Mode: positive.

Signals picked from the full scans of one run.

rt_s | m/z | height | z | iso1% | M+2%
42 | 411.902 | 8.0e1 | - | - | -
43 | 110.002 | 8.0e2 | - | - | -
43 | 182.957 | 4.6e2 | - | - | -
43 | 640.831 | 3.9e2 | - | - | -
43 | 200.968 | 3.6e2 | - | - | -
43 | 213.909 | 3.6e2 | - | - | -
43 | 111.011 | 3.5e2 | - | - | -
43 | 112.009 | 3.3e2 | - | - | -
43 | 638.832 | 3.1e2 | - | - | -
43 | 641.825 | 3.1e2 | - | - | -
43 | 639.835 | 2.8e2 | - | - | -
43 | 671.782 | 2.8e2 | - | - | -
43 | 669.783 | 2.7e2 | - | - | -
43 | 413.856 | 2.3e2 | - | - | -
43 | 672.784 | 2.2e2 | - | - | -
43 | 114.991 | 1.9e2 | - | - | -
43 | 184.958 | 1.7e2 | - | - | -
43 | 643.813 | 1.6e2 | - | - | -
43 | 128.022 | 1.5e2 | - | - | -
43 | 383.905 | 1.3e2 | - | - | -
43 | 202.968 | 1.2e2 | - | - | -
43 | 299.886 | 1.2e2 | - | - | -
43 | 410.900 | 1.1e2 | - | - | -
43 | 702.735 | 1.1e2 | - | - | -
43 | 526.868 | 1.0e2 | - | - | -
43 | 700.735 | 1.0e2 | - | - | -
43 | 524.864 | 8.7e1 | - | - | -
43 | 412.895 | 8.1e1 | - | - | -
43 | 140.962 | 3.2e2 | - | - | -
43 | 254.933 | 3.2e2 | - | - | -
43 | 382.906 | 2.3e2 | - | - | -
43 | 670.786 | 2.1e2 | - | - | -
43 | 642.825 | 2.1e2 | - | - | -
43 | 384.905 | 1.8e2 | - | - | -
43 | 151.036 | 1.4e2 | - | - | -
43 | 214.911 | 1.1e2 | - | - | -
43 | 255.936 | 1.1e2 | - | - | -
43 | 644.801 | 8.5e1 | - | - | -
43 | 441.851 | 8.3e1 | - | - | -
43 | 613.830 | 8.1e1 | - | - | -
